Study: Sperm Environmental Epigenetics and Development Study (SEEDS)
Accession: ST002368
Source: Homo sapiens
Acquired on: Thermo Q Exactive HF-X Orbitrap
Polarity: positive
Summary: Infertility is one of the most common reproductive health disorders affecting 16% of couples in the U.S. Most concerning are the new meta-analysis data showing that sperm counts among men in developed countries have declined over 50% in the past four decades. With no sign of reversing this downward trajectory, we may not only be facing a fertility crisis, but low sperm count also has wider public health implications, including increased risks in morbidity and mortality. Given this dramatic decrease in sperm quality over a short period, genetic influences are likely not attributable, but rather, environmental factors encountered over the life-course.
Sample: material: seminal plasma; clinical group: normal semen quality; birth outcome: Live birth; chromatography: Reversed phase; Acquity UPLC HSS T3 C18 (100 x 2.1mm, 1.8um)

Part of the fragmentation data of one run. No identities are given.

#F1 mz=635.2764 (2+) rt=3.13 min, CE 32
[110.0713, 25]
[167.0814, 5]
[185.0928, 20]
[213.0867, 8]
[253.0939, 5]
[392.7044, 7]
[532.3190, 6]
[542.7603, 8]
[549.2298, 6]
[604.2751, 7]
[604.7692, 9]
[613.2816, 100]
[613.7795, 51]
[635.2720, 38]
[647.3462, 6]
[784.3919, 4]

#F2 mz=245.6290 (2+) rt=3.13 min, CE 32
[72.0808, 69]
[84.0450, 30]
[84.0809, 49]
[88.0395, 100]
[104.1071, 25]
[113.0350, 49]
[129.1024, 67]
[130.0498, 34]
[132.0658, 26]
[183.6114, 27]
[183.9118, 90]
[196.1022, 23]
[199.0726, 23]
[200.1297, 30]
[206.6131, 67]
[213.9219, 25]
[227.9390, 36]
[240.1353, 23]

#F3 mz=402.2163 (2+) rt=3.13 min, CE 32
[72.0809, 77]
[84.0445, 100]
[84.0808, 45]
[101.0713, 24]
[102.0551, 91]
[129.1025, 74]
[130.0500, 57]
[130.0856, 33]
[147.1129, 54]
[257.1602, 26]
[258.1447, 76]
[259.0916, 33]
[275.1713, 24]
[320.6501, 23]
[329.1651, 22]
[355.1612, 50]
[394.1759, 21]
[546.2876, 48]

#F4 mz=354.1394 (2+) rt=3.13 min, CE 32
[70.0652, 17]
[71.0747, 11]
[84.0444, 22]
[84.0805, 13]
[88.0394, 11]
[110.0716, 26]
[112.0865, 12]
[155.3835, 11]
[216.2682, 11]
[230.6343, 13]
[314.4665, 15]
[329.1381, 26]
[332.1422, 100]
[332.6484, 23]
[336.1606, 13]
[426.7099, 12]
[563.6793, 10]
[641.2975, 22]

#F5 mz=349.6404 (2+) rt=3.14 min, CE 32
[70.0651, 19]
[84.0445, 53]
[84.0814, 23]
[88.0398, 28]
[102.0548, 25]
[110.0714, 100]
[120.0665, 23]
[129.1023, 20]
[150.0695, 15]
[195.0798, 18]
[221.1035, 20]
[332.1205, 22]
[443.7707, 17]
[628.5891, 20]

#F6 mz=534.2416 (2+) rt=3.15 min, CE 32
[84.0445, 23]
[84.0809, 23]
[101.0708, 14]
[110.0714, 30]
[129.1023, 38]
[195.0763, 6]
[213.0870, 5]
[218.1496, 10]
[221.1042, 4]
[240.1393, 4]
[241.0816, 11]
[369.1402, 7]
[525.2342, 8]
[525.7277, 9]
[534.2411, 100]
[570.3016, 4]
[635.2421, 4]
[850.3397, 5]

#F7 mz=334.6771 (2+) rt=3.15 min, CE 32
[70.0651, 5]
[83.0603, 4]
[86.0964, 4]
[110.0713, 100]
[155.0932, 6]
[175.1193, 8]
[260.6161, 6]
[278.1350, 30]
[278.6366, 7]
[288.2029, 6]
[317.1580, 6]
[334.6769, 55]
[403.2290, 4]
[418.2046, 10]
[531.2894, 14]

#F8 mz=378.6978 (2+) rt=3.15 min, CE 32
[72.0811, 12]
[74.0601, 57]
[84.0445, 28]
[84.0808, 17]
[102.0558, 13]
[110.0711, 58]
[129.1022, 51]
[140.0703, 23]
[156.0768, 100]
[168.0647, 17]
[185.0932, 14]
[203.1025, 52]
[231.0966, 32]
[269.1587, 17]
[319.1689, 13]
[369.6941, 16]
[378.6978, 85]
[526.3043, 28]

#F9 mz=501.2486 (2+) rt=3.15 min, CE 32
[84.0445, 8]
[84.0809, 22]
[102.0550, 17]
[129.1023, 31]
[130.0861, 6]
[140.0704, 9]
[147.1128, 5]
[185.0923, 4]
[186.1214, 3]
[204.1345, 11]
[240.1365, 4]
[315.1667, 5]
[386.2071, 3]
[403.2287, 7]
[492.2448, 4]
[492.7296, 3]
[501.2484, 100]
[531.3220, 4]

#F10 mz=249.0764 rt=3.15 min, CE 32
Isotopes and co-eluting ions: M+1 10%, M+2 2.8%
[213.0563, 1]
[231.0660, 5]
[234.9492, 1]
[249.0763, 100]

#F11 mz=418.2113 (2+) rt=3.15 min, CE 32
[60.0446, 50]
[72.0809, 48]
[76.0395, 7]
[84.0443, 9]
[84.0807, 33]
[116.0710, 6]
[129.1020, 13]
[145.0608, 9]
[158.0926, 8]
[163.0712, 100]
[175.1189, 32]
[187.1095, 5]
[269.6324, 6]
[380.6967, 9]
[400.1948, 8]
[556.2700, 6]
[574.2825, 8]
[673.3553, 15]

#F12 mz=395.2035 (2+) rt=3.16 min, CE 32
[72.0811, 7]
[84.0444, 13]
[86.0966, 7]
[101.0714, 7]
[110.0714, 100]
[129.1026, 11]
[130.0497, 13]
[147.0764, 16]
[173.1285, 24]
[284.1353, 13]
[288.1433, 8]
[295.1456, 22]
[306.1561, 7]
[320.1719, 11]
[338.1835, 12]
[355.1621, 8]
[395.2054, 21]
[452.2236, 17]

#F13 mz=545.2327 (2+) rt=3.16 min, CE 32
[84.0440, 7]
[84.0805, 10]
[101.0709, 6]
[102.0557, 2]
[110.0715, 18]
[129.1024, 11]
[213.0880, 3]
[218.1505, 3]
[241.0839, 4]
[455.2225, 3]
[492.1750, 3]
[500.7006, 8]
[501.2118, 5]
[509.7139, 3]
[510.2081, 3]
[536.2321, 4]
[536.7208, 8]
[545.2319, 100]

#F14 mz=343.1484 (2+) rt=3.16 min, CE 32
[70.0653, 88]
[84.0443, 51]
[86.0964, 37]
[110.0711, 56]
[110.9751, 30]
[116.0705, 41]
[185.1028, 34]
[201.0181, 48]
[205.0788, 68]
[214.0830, 100]
[254.1270, 36]
[257.0359, 84]
[269.5994, 51]
[315.0494, 33]
[325.1143, 34]
[333.6712, 56]
[334.1199, 33]
[334.6150, 31]

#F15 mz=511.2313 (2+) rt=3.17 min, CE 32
[112.0872, 5]
[125.0711, 6]
[143.0815, 4]
[173.0921, 10]
[175.1188, 12]
[183.0771, 5]
[201.0868, 4]
[331.2209, 5]
[432.7140, 5]
[474.2307, 30]
[474.7314, 14]
[480.2280, 5]
[489.2357, 100]
[489.7367, 39]

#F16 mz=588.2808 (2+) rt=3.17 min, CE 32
[84.0446, 8]
[84.0808, 18]
[110.0965, 6]
[129.1023, 39]
[130.0497, 10]
[147.0766, 14]
[185.0923, 14]
[186.1242, 9]
[213.0855, 10]
[229.1182, 12]
[234.1088, 12]
[240.1362, 6]
[257.1139, 11]
[544.2723, 34]
[544.7739, 17]
[566.2859, 100]
[566.7869, 47]
[618.3225, 7]

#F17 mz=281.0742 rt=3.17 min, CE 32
[73.0468, 35]
[91.0567, 10]
[152.9304, 10]
[168.9242, 18]
[182.9400, 33]
[190.9471, 11]
[208.8841, 11]
[208.9556, 35]
[220.9567, 15]
[226.9659, 10]
[235.1378, 11]
[236.8764, 13]
[238.9645, 18]
[248.9836, 21]
[263.0026, 16]
[265.0202, 59]
[266.9977, 73]
[281.0764, 100]

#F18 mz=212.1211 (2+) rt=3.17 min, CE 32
[56.0498, 30]
[58.0655, 8]
[60.0561, 7]
[70.0653, 17]
[74.0601, 97]
[84.0444, 33]
[116.0706, 11]
[120.0811, 49]
[156.0811, 9]
[158.0936, 14]
[166.0977, 36]
[175.1190, 60]
[184.0766, 13]
[190.0973, 16]
[195.0769, 30]
[305.1597, 11]
[322.1874, 100]
[323.1913, 16]

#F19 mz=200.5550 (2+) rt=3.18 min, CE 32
[72.0811, 17]
[84.0442, 18]
[84.9597, 33]
[86.0967, 22]
[136.9314, 24]
[144.9971, 19]
[154.1593, 17]
[154.9418, 37]
[155.0408, 18]
[156.0792, 28]
[159.0131, 100]
[172.0911, 29]
[172.9529, 21]
[173.0506, 28]
[178.0455, 33]
[183.9117, 89]
[186.9659, 24]
[187.0197, 21]

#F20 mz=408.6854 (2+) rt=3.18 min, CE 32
[60.3622, 15]
[84.0446, 27]
[84.0809, 37]
[86.0970, 20]
[110.0715, 41]
[129.1024, 23]
[132.1012, 19]
[136.0780, 15]
[139.3792, 15]
[147.0771, 29]
[230.1391, 28]
[258.1333, 72]
[276.1434, 100]
[302.8014, 27]
[386.6866, 29]

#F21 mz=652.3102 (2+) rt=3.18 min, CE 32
[102.0550, 47]
[105.3947, 13]
[129.0660, 21]
[129.1025, 39]
[147.0777, 22]
[165.1019, 30]
[182.1301, 40]
[369.1871, 14]
[387.4240, 12]
[621.8074, 20]
[622.3080, 17]
[630.3135, 100]
[630.8108, 50]
[704.3041, 12]

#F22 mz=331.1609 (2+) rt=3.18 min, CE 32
[70.0654, 26]
[72.0809, 68]
[84.0446, 89]
[84.0807, 26]
[86.0964, 76]
[102.0548, 82]
[129.1024, 89]
[130.0499, 51]
[143.1178, 98]
[147.0762, 27]
[171.1139, 24]
[183.1133, 100]
[254.0816, 27]
[314.0992, 26]
[367.2064, 37]
[397.1824, 37]
[491.2503, 30]
[496.2491, 34]

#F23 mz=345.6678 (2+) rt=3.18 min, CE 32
[70.0654, 23]
[84.0442, 23]
[110.0714, 55]
[130.0502, 28]
[136.0860, 30]
[164.0817, 100]
[182.0955, 22]
[345.6662, 53]

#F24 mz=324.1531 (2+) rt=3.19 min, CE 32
[70.0653, 12]
[72.0809, 26]
[84.0443, 14]
[88.0394, 20]
[102.0552, 15]
[112.0874, 11]
[127.0866, 21]
[130.0499, 10]
[142.0862, 15]
[148.0601, 11]
[157.1093, 7]
[187.1079, 100]
[215.1030, 8]
[259.0931, 7]
[415.1946, 11]
[416.1867, 8]
[433.2042, 72]
[434.2035, 12]

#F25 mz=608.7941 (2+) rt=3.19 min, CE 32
[84.0444, 7]
[84.0808, 16]
[102.0550, 12]
[129.1023, 40]
[130.0500, 9]
[140.0699, 3]
[147.0765, 10]
[186.1237, 7]
[217.0820, 4]
[234.1082, 10]
[240.1356, 6]
[419.2260, 5]
[599.7913, 3]
[600.2846, 4]
[608.7946, 100]
[618.3210, 4]
[652.2939, 3]
[670.3052, 3]

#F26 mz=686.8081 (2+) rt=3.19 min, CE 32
[129.1024, 41]
[157.0968, 8]
[186.1237, 15]
[195.0763, 17]
[212.1026, 18]
[240.0961, 10]
[261.1573, 10]
[265.0818, 12]
[370.2135, 8]
[445.2397, 26]
[532.2729, 10]
[629.7884, 24]
[630.2857, 11]
[677.8044, 15]
[678.2992, 18]
[686.8082, 100]
[703.3343, 10]
[946.4222, 12]

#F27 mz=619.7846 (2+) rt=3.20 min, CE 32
[102.0551, 8]
[129.1023, 12]
[130.0500, 5]
[140.0703, 3]
[147.0764, 4]
[234.1084, 2]
[240.1346, 2]
[256.0907, 4]
[407.2025, 2]
[424.2280, 2]
[441.2065, 3]
[535.2937, 2]
[569.2656, 2]
[610.7822, 3]
[611.2734, 5]
[619.7856, 100]
[640.3065, 6]
[768.3994, 2]

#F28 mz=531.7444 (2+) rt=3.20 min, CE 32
[84.0443, 2]
[110.0713, 5]
[112.0873, 4]
[129.0663, 2]
[129.1023, 2]
[147.0771, 3]
[153.0667, 2]
[164.0823, 3]
[166.1153, 4]
[171.0775, 3]
[175.1194, 7]
[230.6364, 2]
[331.2252, 2]
[516.2358, 3]
[516.9088, 5]
[517.2465, 4]
[522.7390, 3]
[531.7443, 100]

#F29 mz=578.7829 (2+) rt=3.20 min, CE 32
[84.0444, 11]
[101.0713, 7]
[102.0549, 7]
[110.0713, 24]
[129.1018, 9]
[130.0498, 8]
[140.0707, 10]
[147.0765, 15]
[168.0654, 6]
[186.1240, 7]
[195.0866, 8]
[203.1024, 25]
[231.0973, 21]
[234.1082, 13]
[419.2235, 11]
[556.2823, 16]
[570.2712, 6]
[578.7836, 100]

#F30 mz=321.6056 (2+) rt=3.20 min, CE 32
[70.0652, 70]
[84.0443, 100]
[86.0967, 83]
[102.0550, 72]
[116.0706, 35]
[130.0506, 36]
[220.0730, 42]
[226.0746, 58]
[235.0780, 65]
[249.0736, 53]
[255.5927, 31]
[270.5960, 50]
[277.5914, 33]
[299.0923, 58]
[299.6008, 45]
[313.0997, 59]
[313.5971, 49]
[321.6022, 71]

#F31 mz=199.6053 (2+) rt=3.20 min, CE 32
[74.0966, 28]
[84.0444, 51]
[86.0602, 17]
[100.0755, 10]
[110.0714, 29]
[130.0504, 13]
[144.9973, 13]
[152.0709, 19]
[154.1228, 10]
[156.0784, 62]
[168.0891, 17]
[168.9747, 12]
[171.0878, 100]
[183.9112, 23]
[184.9697, 37]
[191.0923, 40]
[250.1184, 14]
[269.1615, 13]

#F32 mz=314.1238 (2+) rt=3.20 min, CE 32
[74.0600, 11]
[84.0446, 37]
[86.0960, 9]
[101.0707, 11]
[102.0550, 12]
[110.0710, 9]
[170.5491, 10]
[212.0897, 15]
[218.0855, 11]
[227.0926, 67]
[227.5902, 21]
[241.0901, 24]
[250.0932, 10]
[291.6136, 100]
[292.1138, 21]
[300.0618, 23]
[305.6106, 35]
[314.1209, 75]

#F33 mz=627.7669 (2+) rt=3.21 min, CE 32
[129.1021, 5]
[276.1326, 3]
[384.1722, 3]
[392.6839, 5]
[393.1836, 2]
[457.2096, 2]
[489.2036, 4]
[511.2193, 4]
[563.7382, 4]
[596.7526, 3]
[597.2427, 4]
[605.7552, 11]
[606.2543, 5]
[610.2418, 2]
[618.7633, 7]
[619.2559, 9]
[619.7535, 4]
[627.7683, 100]

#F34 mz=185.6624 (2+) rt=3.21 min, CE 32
[84.0444, 27]
[84.0811, 10]
[85.0758, 12]
[86.0967, 6]
[97.0286, 7]
[106.9642, 7]
[112.1122, 70]
[126.0552, 100]
[129.1386, 18]
[130.9831, 6]
[138.0551, 18]
[144.0654, 22]
[144.9974, 17]
[158.1178, 52]
[168.0668, 9]
[170.9974, 9]
[171.9972, 10]
[203.9395, 7]

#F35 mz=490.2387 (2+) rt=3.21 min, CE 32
[70.0651, 7]
[72.0809, 17]
[84.0446, 10]
[84.0809, 15]
[101.0714, 7]
[106.0493, 6]
[110.0715, 59]
[129.1025, 23]
[178.1341, 9]
[193.0816, 7]
[216.0985, 8]
[223.1567, 14]
[228.1326, 6]
[251.1509, 11]
[441.7250, 6]
[481.2152, 8]
[490.2449, 100]
[729.3229, 9]

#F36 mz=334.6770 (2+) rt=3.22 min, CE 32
[70.0653, 11]
[86.0967, 7]
[93.0450, 5]
[110.0714, 100]
[111.0752, 5]
[112.0865, 4]
[155.0937, 6]
[175.1206, 6]
[260.6153, 7]
[278.1350, 30]
[278.6393, 8]
[288.2053, 6]
[334.6765, 60]
[403.2358, 5]
[418.2056, 5]
[531.2888, 12]
[532.2899, 5]
[647.2987, 7]

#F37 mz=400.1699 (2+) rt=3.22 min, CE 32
[70.0652, 100]
[87.0552, 14]
[88.0394, 19]
[98.0238, 11]
[112.0870, 8]
[113.0716, 9]
[116.0706, 58]
[140.0350, 13]
[141.0653, 10]
[157.0608, 8]
[196.0605, 10]
[255.1083, 8]
[312.6223, 5]
[348.1386, 10]
[386.2136, 9]
[501.2394, 15]
[581.2148, 7]
[641.2552, 7]

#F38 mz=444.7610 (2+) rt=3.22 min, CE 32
[72.0805, 5]
[84.0808, 76]
[86.0959, 6]
[101.1068, 5]
[110.0710, 4]
[129.1022, 100]
[130.0502, 6]
[147.0767, 10]
[185.1646, 6]
[186.1237, 16]
[197.1644, 10]
[234.1080, 7]
[419.2236, 6]
[436.2433, 9]
[444.7609, 90]
[548.2627, 6]
[647.3358, 12]
[760.4179, 5]

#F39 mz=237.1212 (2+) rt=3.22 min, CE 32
[73.0468, 12]
[96.0810, 9]
[107.0524, 9]
[124.0758, 56]
[142.0872, 14]
[163.5948, 12]
[175.1191, 21]
[188.9708, 9]
[192.9634, 13]
[204.9645, 14]
[206.9818, 15]
[207.0701, 25]
[219.1105, 11]
[222.9789, 24]
[223.0633, 100]
[228.1176, 12]
[286.1505, 14]
[304.1626, 20]

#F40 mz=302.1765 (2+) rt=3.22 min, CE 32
[84.0445, 20]
[84.0808, 17]
[86.0965, 100]
[101.0714, 9]
[129.1023, 53]
[132.1020, 15]
[184.1079, 9]
[208.1070, 7]
[212.1014, 7]
[262.1479, 10]
[270.1684, 11]
[270.6618, 13]
[293.1713, 51]
[293.6713, 17]
[341.1810, 11]
[437.2160, 8]
[455.2247, 14]
[456.2111, 17]

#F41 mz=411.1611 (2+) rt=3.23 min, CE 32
[70.0652, 9]
[116.0701, 4]
[340.6399, 16]
[380.6543, 5]
[386.2153, 6]
[389.1664, 100]
[389.6672, 31]
[411.1601, 6]

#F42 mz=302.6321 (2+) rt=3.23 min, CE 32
[84.0445, 18]
[84.0809, 16]
[86.0965, 100]
[101.0709, 7]
[129.1023, 50]
[132.1021, 15]
[140.0704, 7]
[184.1082, 8]
[212.1016, 7]
[262.1480, 9]
[270.1693, 8]
[270.6628, 11]
[293.1716, 45]
[293.6706, 17]
[341.1819, 10]
[437.2169, 7]
[455.2253, 14]
[456.2121, 17]

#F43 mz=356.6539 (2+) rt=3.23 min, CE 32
[70.0653, 100]
[84.0443, 8]
[84.0809, 12]
[86.0961, 9]
[88.0388, 13]
[90.7869, 7]
[98.0244, 10]
[110.0720, 42]
[112.0858, 10]
[116.0708, 41]
[129.1028, 12]
[195.0414, 32]
[255.1075, 7]
[291.1014, 9]
[386.2137, 6]
[466.1699, 7]
[581.1929, 10]
[598.2126, 8]

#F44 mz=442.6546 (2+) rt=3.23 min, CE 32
[70.0657, 18]
[84.0445, 34]
[88.0395, 45]
[101.0707, 12]
[110.0715, 100]
[114.0561, 18]
[130.0506, 16]
[158.0461, 12]
[167.0824, 20]
[185.0916, 50]
[211.0710, 47]
[213.0889, 16]
[229.0823, 60]
[253.0930, 37]
[399.1617, 16]
[514.1922, 15]
[611.2040, 12]
[628.2363, 29]

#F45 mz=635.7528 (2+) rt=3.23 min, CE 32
[110.0718, 25]
[129.1021, 66]
[148.8187, 22]
[352.0172, 19]
[575.7425, 22]
[584.2336, 46]
[584.7550, 24]
[604.7469, 43]
[613.2666, 49]
[613.7523, 99]
[614.2648, 33]
[626.7421, 45]
[635.7536, 100]
[693.7843, 23]

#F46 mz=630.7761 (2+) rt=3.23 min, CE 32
[96.4852, 21]
[110.0707, 100]
[129.0670, 29]
[129.1018, 92]
[166.0622, 24]
[340.1004, 26]
[947.4282, 24]

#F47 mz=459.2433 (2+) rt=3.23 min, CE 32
[70.0653, 4]
[74.0601, 11]
[84.0446, 8]
[86.0965, 5]
[102.0549, 7]
[112.0870, 4]
[129.1025, 4]
[203.1020, 8]
[231.0985, 4]
[335.6866, 5]
[336.6733, 4]
[344.1979, 7]
[402.2210, 11]
[414.7372, 5]
[428.7191, 3]
[450.7303, 43]
[451.2316, 15]
[459.2440, 100]

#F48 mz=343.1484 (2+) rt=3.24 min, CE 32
[70.0653, 100]
[84.0442, 21]
[84.0810, 28]
[86.0962, 26]
[87.0544, 21]
[88.0394, 46]
[110.0715, 39]
[112.0863, 28]
[116.0700, 46]
[140.0337, 25]
[201.1244, 78]
[205.0792, 27]
[214.0848, 31]
[249.0918, 22]
[273.4757, 24]
[278.6069, 28]
[302.8017, 30]
[457.8874, 21]

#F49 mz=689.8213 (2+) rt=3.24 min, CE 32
[102.0552, 13]
[129.1023, 37]
[130.0501, 8]
[147.0761, 10]
[186.1243, 6]
[210.1132, 8]
[234.1084, 15]
[641.8047, 22]
[642.3018, 11]
[647.8004, 14]
[648.3004, 7]
[662.8051, 22]
[663.3044, 13]
[671.8145, 20]
[672.3146, 12]
[680.8156, 100]
[681.3128, 52]
[689.8189, 20]

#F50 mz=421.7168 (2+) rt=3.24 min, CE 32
[84.0807, 5]
[110.0714, 100]
[130.0655, 4]
[181.1084, 5]
[253.0929, 14]
[357.6690, 21]
[358.1718, 6]
[412.7118, 5]
[421.7171, 79]
[462.2458, 6]
[577.2716, 5]
[590.3434, 7]
[705.3638, 5]

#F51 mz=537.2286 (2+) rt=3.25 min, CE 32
[84.0446, 11]
[101.0709, 18]
[157.0970, 44]
[163.0706, 13]
[185.0918, 48]
[242.1158, 15]
[260.1242, 100]
[295.1396, 10]
[347.1576, 20]
[407.6719, 16]
[428.1794, 27]
[528.2277, 14]
[528.7151, 12]
[556.2354, 13]
[727.3021, 12]
[796.3187, 12]
[797.3083, 17]
[814.3267, 15]

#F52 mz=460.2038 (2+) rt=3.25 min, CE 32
[72.0808, 50]
[84.0444, 77]
[84.0807, 32]
[101.0709, 17]
[102.0550, 79]
[129.1023, 100]
[130.0500, 43]
[134.0447, 17]
[239.1505, 22]
[240.1338, 35]
[259.0926, 40]
[262.1395, 42]
[355.1608, 42]
[372.1874, 15]
[373.1720, 34]
[390.1974, 18]
[460.2039, 37]
[661.3148, 30]

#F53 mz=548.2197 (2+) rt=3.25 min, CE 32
[84.0439, 3]
[101.0707, 5]
[157.0972, 14]
[185.0920, 9]
[260.1234, 5]
[381.1498, 8]
[428.1755, 4]
[539.2135, 4]
[539.7089, 7]
[540.2040, 7]
[548.2196, 100]
[651.2439, 4]
[668.2560, 11]
[783.2845, 6]
[808.3097, 3]
[911.3414, 7]
[998.3826, 16]
[999.3756, 6]

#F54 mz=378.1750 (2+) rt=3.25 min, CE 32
[70.0652, 100]
[84.0442, 8]
[87.0549, 9]
[88.0388, 11]
[98.0239, 14]
[110.0715, 13]
[112.0868, 9]
[113.0712, 22]
[116.0707, 63]
[129.1028, 9]
[141.0659, 13]
[255.1075, 12]
[312.6219, 8]
[348.1405, 14]
[378.1708, 9]
[386.2091, 8]
[501.2406, 14]
[581.2055, 8]

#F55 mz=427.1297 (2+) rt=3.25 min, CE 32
[70.0652, 99]
[84.0445, 46]
[84.0805, 32]
[110.0714, 100]
[113.0712, 19]
[116.0711, 66]
[129.1018, 20]
[142.0498, 37]
[152.0712, 30]
[156.0764, 22]
[159.0763, 69]
[185.0009, 19]
[196.0607, 21]
[308.0435, 26]
[355.5968, 39]
[369.5997, 90]
[405.1277, 31]
[409.1822, 24]

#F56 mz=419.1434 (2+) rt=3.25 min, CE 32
[70.0654, 40]
[72.0808, 37]
[84.0447, 24]
[110.0719, 36]
[190.0826, 19]
[254.1239, 71]
[267.0414, 19]
[282.1028, 27]
[309.6008, 18]
[310.0810, 54]
[336.0979, 20]
[337.1494, 21]
[339.6200, 18]
[355.1606, 21]
[388.1419, 93]
[388.6413, 32]
[397.1486, 100]
[397.6505, 33]

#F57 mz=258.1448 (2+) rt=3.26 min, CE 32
[72.0811, 55]
[84.0447, 25]
[84.0809, 23]
[86.0967, 20]
[102.2732, 11]
[104.1072, 100]
[110.0713, 14]
[110.0962, 17]
[125.0006, 15]
[129.1028, 20]
[156.0748, 11]
[201.9221, 13]
[226.6285, 15]
[230.9070, 14]
[266.1498, 20]
[381.1767, 30]

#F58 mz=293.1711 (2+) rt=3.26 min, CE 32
[84.0446, 39]
[84.0804, 17]
[86.0965, 100]
[110.0716, 27]
[129.1035, 22]
[132.1016, 22]
[136.0761, 60]
[160.9536, 16]
[165.0556, 16]
[182.0813, 51]
[184.1081, 25]
[202.9660, 17]
[228.1219, 31]
[247.1066, 38]
[264.9663, 28]
[270.6645, 25]
[276.1451, 52]
[293.1730, 43]

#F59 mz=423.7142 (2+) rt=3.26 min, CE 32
[70.0652, 8]
[84.0444, 17]
[84.0806, 10]
[86.0964, 21]
[101.0705, 8]
[110.0712, 100]
[111.0740, 8]
[129.1022, 8]
[130.0493, 14]
[147.0764, 15]
[159.0759, 9]
[175.1186, 8]
[209.1028, 7]
[284.1364, 9]
[395.2015, 9]
[415.1870, 12]
[423.7138, 37]
[452.2250, 17]

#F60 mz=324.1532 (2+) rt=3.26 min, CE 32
[70.0652, 17]
[72.0810, 25]
[84.0445, 16]
[88.0394, 19]
[102.0550, 14]
[112.0869, 11]
[127.0867, 18]
[130.0499, 11]
[142.0864, 14]
[148.0606, 12]
[169.0972, 8]
[187.1079, 100]
[215.1041, 8]
[241.1313, 9]
[259.0930, 8]
[415.1909, 11]
[433.2042, 66]
[434.2060, 11]

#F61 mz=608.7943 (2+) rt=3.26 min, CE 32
[84.0441, 9]
[84.0808, 19]
[86.0966, 7]
[101.0708, 7]
[102.0554, 12]
[110.0709, 8]
[129.1025, 40]
[130.0505, 11]
[142.1103, 9]
[147.0756, 10]
[187.1441, 17]
[234.1081, 8]
[534.7131, 11]
[537.2082, 7]
[600.2793, 7]
[608.7900, 100]
[805.3055, 13]
[805.8115, 11]

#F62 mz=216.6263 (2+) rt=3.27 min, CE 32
[99.0804, 17]
[116.0702, 31]
[122.0602, 25]
[129.1027, 17]
[144.9984, 21]
[157.0044, 19]
[160.9163, 22]
[168.0663, 78]
[170.0366, 89]
[170.9145, 31]
[174.9325, 30]
[185.0049, 21]
[185.9034, 17]
[186.9677, 66]
[188.9218, 35]
[199.0174, 23]
[202.9637, 100]
[203.0145, 38]

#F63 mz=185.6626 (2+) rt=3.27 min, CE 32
[69.0702, 8]
[84.0445, 57]
[84.0808, 33]
[86.0963, 54]
[106.5731, 7]
[112.1121, 40]
[126.0550, 100]
[129.1024, 88]
[129.1385, 9]
[138.0549, 17]
[144.0653, 23]
[144.9982, 19]
[158.1180, 30]
[168.0660, 11]
[170.9973, 10]
[171.9970, 12]
[203.9385, 9]
[240.1351, 8]

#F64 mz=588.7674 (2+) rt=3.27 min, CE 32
[84.0809, 7]
[105.0660, 39]
[110.0715, 32]
[129.1022, 10]
[167.0933, 8]
[181.0608, 14]
[195.0871, 9]
[199.0711, 7]
[216.0980, 43]
[266.1610, 7]
[276.1559, 11]
[287.1352, 9]
[562.2438, 6]
[580.2538, 6]
[588.7682, 100]
[633.3041, 7]
[961.4399, 15]
[962.4310, 6]

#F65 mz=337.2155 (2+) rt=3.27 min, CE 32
[72.0807, 9]
[84.0446, 4]
[84.0808, 100]
[86.0964, 7]
[129.1023, 47]
[130.0862, 8]
[147.1134, 9]
[185.1661, 7]
[186.1249, 5]
[197.1651, 8]
[204.1342, 26]
[315.1675, 12]
[328.7029, 25]
[329.2037, 9]
[333.1757, 7]
[337.2195, 37]
[432.2458, 11]
[545.3343, 11]

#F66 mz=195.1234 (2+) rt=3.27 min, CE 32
[69.0701, 8]
[84.0445, 33]
[84.0809, 29]
[86.0964, 64]
[105.9350, 9]
[106.5734, 5]
[129.1024, 100]
[130.1055, 5]
[149.9612, 15]
[163.1154, 13]
[222.1233, 8]
[240.1344, 16]
[257.1601, 6]
[260.1964, 7]

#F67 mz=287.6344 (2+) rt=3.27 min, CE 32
[84.0807, 16]
[86.0960, 19]
[110.0714, 53]
[110.0966, 18]
[136.0756, 100]
[152.5924, 48]
[153.0940, 9]
[165.0544, 21]
[166.5887, 9]
[167.0908, 8]
[167.1190, 9]
[182.0817, 25]
[195.1147, 21]
[257.1255, 53]
[257.6274, 15]
[265.6392, 11]
[304.1752, 13]
[332.1661, 19]

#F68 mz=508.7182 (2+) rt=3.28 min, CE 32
[84.0448, 21]
[84.0812, 38]
[110.0716, 56]
[129.1027, 100]
[157.0971, 17]
[159.0769, 48]
[186.1243, 28]
[203.0648, 19]
[242.1173, 17]
[261.1560, 18]
[270.1110, 22]
[272.0256, 13]
[348.1895, 13]
[405.0984, 13]
[421.0912, 32]
[445.2419, 30]
[478.2066, 16]
[703.3440, 32]

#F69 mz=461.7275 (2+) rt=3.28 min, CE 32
[72.0808, 58]
[84.0447, 42]
[84.0808, 35]
[101.0711, 11]
[102.0551, 38]
[110.0716, 10]
[129.1022, 69]
[130.0498, 11]
[145.0620, 13]
[163.0714, 100]
[216.1338, 10]
[260.0930, 10]
[262.1388, 16]
[355.1586, 12]
[373.1773, 12]
[424.2120, 10]
[663.3225, 10]
[760.3758, 11]

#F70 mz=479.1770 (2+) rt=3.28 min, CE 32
[70.0652, 79]
[84.0443, 19]
[84.0804, 25]
[86.0960, 24]
[101.0707, 22]
[105.0651, 17]
[110.0718, 64]
[129.1019, 27]
[187.1438, 100]
[188.1471, 17]
[195.0830, 10]
[215.1376, 13]
[414.6529, 10]
[520.2440, 16]
[520.5688, 10]
[548.2462, 9]
[554.2531, 14]
[674.8321, 9]

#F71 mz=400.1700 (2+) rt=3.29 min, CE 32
[70.0653, 100]
[72.0812, 11]
[84.0444, 19]
[84.0807, 17]
[86.0972, 13]
[88.0392, 25]
[110.0719, 57]
[113.0707, 12]
[116.0707, 59]
[140.0349, 13]
[475.5503, 12]

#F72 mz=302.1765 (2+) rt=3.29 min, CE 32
[50.7389, 17]
[51.0989, 16]
[84.0446, 44]
[84.0811, 24]
[86.0965, 100]
[88.0392, 28]
[107.0805, 18]
[129.1028, 74]
[188.5999, 18]
[196.0044, 16]
[255.3089, 19]
[284.0485, 41]
[286.0244, 25]
[293.1719, 49]
[333.5444, 19]
[337.0317, 17]
[400.8446, 20]
[456.2108, 19]

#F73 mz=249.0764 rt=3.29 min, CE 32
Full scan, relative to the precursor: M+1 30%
[84.9593, 7]
[98.9753, 5]
[120.0798, 11]
[130.0492, 3]
[144.9809, 3]
[158.9975, 3]
[174.9000, 7]
[192.9107, 4]
[208.9571, 3]
[231.0617, 5]
[234.9507, 22]
[249.0755, 100]

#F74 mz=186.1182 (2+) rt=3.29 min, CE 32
[69.0699, 7]
[84.0445, 29]
[84.0808, 33]
[86.0965, 59]
[106.5737, 7]
[126.0553, 9]
[129.1023, 100]
[130.1063, 6]
[222.1232, 6]
[240.1346, 11]
